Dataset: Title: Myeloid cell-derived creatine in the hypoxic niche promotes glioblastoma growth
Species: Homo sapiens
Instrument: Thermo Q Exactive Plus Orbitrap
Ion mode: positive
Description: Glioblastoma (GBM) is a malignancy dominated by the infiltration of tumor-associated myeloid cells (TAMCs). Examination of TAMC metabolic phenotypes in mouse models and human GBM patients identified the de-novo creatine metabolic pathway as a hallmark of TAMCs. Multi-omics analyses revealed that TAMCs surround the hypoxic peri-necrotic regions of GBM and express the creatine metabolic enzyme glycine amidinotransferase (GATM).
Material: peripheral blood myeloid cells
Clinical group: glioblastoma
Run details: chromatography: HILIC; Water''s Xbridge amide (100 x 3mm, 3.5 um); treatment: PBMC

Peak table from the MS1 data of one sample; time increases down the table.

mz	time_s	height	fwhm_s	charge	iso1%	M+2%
376.2587	759	3.7e4	56	-	-	-
370.8497	759	3.5e4	62	-	-	-
534.8559	759	3.4e4	18	-	-	-
454.8163	759	2.4e4	20	-	-	-
610.8494	759	2.4e4	14	-	-	-
153.0657	759	1.7e4	28	-	-	-
200.9978	759	1.6e4	24	-	-	-
74.0600	761	2.6e5	69	-	-	-
354.8757	761	8.8e4	38	-	-	-
458.8611	761	6.0e4	60	-	-	-
364.0652	761	5.2e4	10	-	-	-
144.9822	761	4.6e4	75	-	-	-
476.7982	761	3.5e4	30	-	-	-
654.8129	761	1.9e4	32	-	-	-
218.9431	761	1.8e4	42	-	-	-
190.1437	761	1.6e4	26	-	-	-
133.0760	761	1.2e4	26	-	-	-
452.8536	763	5.0e4	36	-	-	-
416.8600	763	2.5e4	32	-	-	-
395.9674	763	2.2e4	24	-	-	-
86.0236	763	1.8e4	8	-	-	-
632.8317	763	1.7e4	18	-	-	-
105.0387	763	1.7e4	20	-	-	-
790.7427	763	1.5e4	12	-	-	-
436.8789	765	5.1e4	34	-	-	-
520.8820	765	3.1e4	48	-	-	-
494.8087	765	2.4e4	69	-	-	-
416.8969	765	2.0e4	32	-	-	-
336.8941	765	2.0e4	14	-	-	-
161.9927	765	1.8e4	115	-	-	-
112.0757	765	1.5e4	16	-	-	-
540.8563	765	1.2e4	14	-	-	-
297.9907	767	6.0e4	36	-	-	-
422.9049	767	3.6e4	46	-	-	-
357.9337	767	2.6e4	52	-	-	-
405.2099	767	2.2e4	79	-	-	-
356.8753	767	2.1e4	58	-	-	-
550.8291	767	2.0e4	28	-	-	-
345.2309	767	1.7e4	10	-	-	-
768.7613	767	1.6e4	16	-	-	-
578.8178	767	1.5e4	20	-	-	-
433.2835	767	1.3e4	24	-	-	-
318.9199	769	6.6e4	44	-	-	-
77.0709	769	6.5e4	12	-	-	-
308.0744	769	5.6e4	10	-	-	-
273.0370	769	4.7e4	12	-	-	-
324.9278	769	3.6e4	60	-	-	-
330.0728	769	3.6e4	77	-	-	-
313.0292	769	3.5e4	10	-	-	-
670.7863	769	2.3e4	42	-	-	-
81.0422	769	1.6e4	10	-	-	-
219.0053	769	1.5e4	8	-	-	-
222.1124	769	1.4e4	18	-	-	-
83.0401	769	1.3e4	18	-	-	-
152.1282	769	1.3e4	14	-	-	-
134.1061	769	1.0e4	18	-	-	-
200.2373	769	9.2e3	14	-	-	-
414.8839	771	2.8e4	44	-	-	-
98.0713	771	1.3e4	22	-	-	-
556.8371	773	2.7e4	44	-	-	-
380.8578	773	2.5e4	44	-	-	-
478.8347	773	2.4e4	64	-	-	-
588.7843	773	2.3e4	69	-	-	-
580.3180	773	2.1e4	10	-	-	-
120.0808	773	1.6e4	67	-	-	-
150.1125	773	1.6e4	22	-	-	-
283.0190	775	4.9e4	12	-	-	-
106.0394	775	2.1e4	81	-	-	-
353.9205	775	2.0e4	34	-	-	-
85.0760	775	1.5e4	36	-	-	-
261.0371	777	1.0e5	12	-	-	-
278.0635	777	7.1e4	14	-	-	-
243.0265	777	3.8e4	12	-	-	-
216.1707	777	3.1e4	252	-	-	-
196.1179	777	1.9e4	28	-	-	-
138.9383	777	1.6e4	38	-	-	-
83.0689	777	1.4e4	34	-	-	-
306.2636	777	1.4e4	16	-	-	-
93.0447	777	1.3e4	73	-	-	-
492.8075	777	1.2e4	22	-	-	-
164.0819	777	1.1e4	16	-	-	-
262.9069	779	1.2e5	79	-	-	-
164.9300	779	4.3e4	197	-	-	-
183.0615	779	3.8e4	141	-	-	-
536.8559	779	3.2e4	42	-	-	-
106.9715	779	2.1e4	26	-	-	-
227.0696	779	1.6e4	34	-	-	-
656.8131	779	1.2e4	44	-	-	-
474.8351	781	1.1e5	66	-	-	-
376.8576	781	8.1e4	81	-	-	-
77.0709	781	7.3e4	10	-	-	-
360.8837	781	7.0e4	66	-	-	-
340.9018	781	4.3e4	79	-	-	-
572.8119	781	4.2e4	50	-	-	-
512.7914	781	4.1e4	79	-	-	-
396.8316	781	2.5e4	83	-	-	-
137.0588	781	1.6e4	12	-	-	-
355.0114	781	1.5e4	14	-	-	-
321.1308	781	1.4e4	14	-	-	-
433.2413	781	1.1e4	22	-	-	-
422.0359	783	1.4e5	16	1	12	-
496.8173	783	4.6e4	62	-	-	-
89.0708	783	2.8e4	16	-	-	-
100.0393	783	2.4e4	28	-	-	-
558.8370	783	2.1e4	73	-	-	-
686.7590	783	1.8e4	36	-	-	-
290.2690	783	1.5e4	93	-	-	-
186.0580	783	1.5e4	28	-	-	-
542.8632	783	1.4e4	34	-	-	-
125.0903	783	1.4e4	18	-	-	-
405.0093	785	2.2e4	18	-	-	-
249.0717	785	2.1e4	8	-	-	-
145.1335	785	1.7e4	44	-	-	-
490.8094	787	6.7e4	58	-	-	-
300.9835	787	2.9e4	60	-	-	-
594.7927	787	2.5e4	42	-	-	-
692.7673	787	2.3e4	42	-	-	-
426.9911	787	2.1e4	16	-	-	-
62.9819	787	2.0e4	145	-	-	-
616.7730	787	1.5e4	12	-	-	-
476.8340	787	1.5e4	60	-	-	-
274.8710	787	1.2e4	14	-	-	-
83.0401	787	1.2e4	44	-	-	-
278.8808	789	2.0e5	199	-	-	-
77.0709	789	7.1e4	16	-	-	-
83.0629	789	5.3e4	52	-	-	-
392.8320	789	4.6e4	149	-	-	-
480.8424	789	2.6e4	52	-	-	-
382.8655	789	2.3e4	69	-	-	-
610.7654	789	2.1e4	46	-	-	-
146.9803	789	2.1e4	85	-	-	-
632.7470	789	1.5e4	44	-	-	-
640.4616	789	1.4e4	32	-	-	-
436.3185	789	1.4e4	38	-	-	-
171.0763	789	1.3e4	18	-	-	-
165.0509	791	2.0e5	204	-	-	-
167.0484	791	3.1e4	81	-	-	-
202.9693	791	2.0e4	32	-	-	-
80.0369	791	1.7e4	228	-	-	-
106.0518	791	1.7e4	46	-	-	-
280.8788	791	1.6e4	40	-	-	-
297.9164	791	1.6e4	42	-	-	-
153.0654	791	1.5e4	8	-	-	-
378.8563	791	1.4e4	38	-	-	-
200.2372	791	1.4e4	10	-	-	-
248.1857	791	1.4e4	20	-	-	-
202.1073	791	1.2e4	26	-	-	-
316.8364	791	1.1e4	26	-	-	-
300.8627	791	1.0e4	8	-	-	-
74.0601	793	2.6e5	46	1	5	-
199.9485	793	7.5e4	212	-	-	-
272.8729	793	6.5e4	83	-	-	-
82.0418	793	2.4e4	119	-	-	-
351.1089	793	2.3e4	121	-	-	-
574.8105	793	2.0e4	77	-	-	-
154.0862	793	1.9e4	87	-	-	-
230.1751	793	1.7e4	87	-	-	-
222.0008	793	1.6e4	48	-	-	-
168.1131	793	1.6e4	14	-	-	-
176.0918	793	1.4e4	28	-	-	-
112.0756	793	1.0e4	10	-	-	-
124.0870	795	1.4e5	54	-	-	-
160.9201	795	4.0e4	81	-	-	-
89.0707	795	2.6e4	26	-	-	-
516.7906	795	2.0e4	111	-	-	-
379.9156	795	1.9e4	38	-	-	-
428.3849	795	1.6e4	30	-	-	-
105.0388	795	1.5e4	30	-	-	-
721.5044	795	1.5e4	34	-	-	-
349.1828	795	1.2e4	28	-	-	-
330.3367	795	1.1e4	20	-	-	-
261.0371	797	9.7e4	12	-	-	-
298.9928	797	4.3e4	12	-	-	-
243.0264	797	4.0e4	12	-	-	-
418.9515	797	2.7e4	10	-	-	-
297.9997	797	1.9e4	101	-	-	-
506.7822	797	1.9e4	38	-	-	-
367.0938	797	1.3e4	14	-	-	-
278.0635	799	2.3e5	12	1	8	-
283.0189	799	9.9e4	10	-	-	-
225.0159	799	3.0e4	10	-	-	-
127.0390	799	2.1e4	10	-	-	-
212.8389	799	2.0e4	22	-	-	-
114.8928	799	1.7e4	48	-	-	-
222.1125	799	1.6e4	30	-	-	-
138.0661	799	1.5e4	14	-	-	-
156.1019	799	1.5e4	73	-	-	-
432.0593	799	1.4e4	22	-	-	-
147.9981	801	1.8e4	117	-	-	-
86.0713	801	1.2e4	16	-	-	-
200.1838	801	1.1e4	18	-	-	-
606.0838	803	3.0e4	10	-	-	-
272.2334	803	1.4e4	48	-	-	-
77.0710	805	7.6e4	12	-	-	-
81.0422	805	1.8e4	48	-	-	-
127.1230	805	1.7e4	65	-	-	-
298.1859	805	1.6e4	103	-	-	-
321.1308	805	1.4e4	18	-	-	-
132.0968	805	1.4e4	42	-	-	-
158.1574	805	1.0e4	22	-	-	-
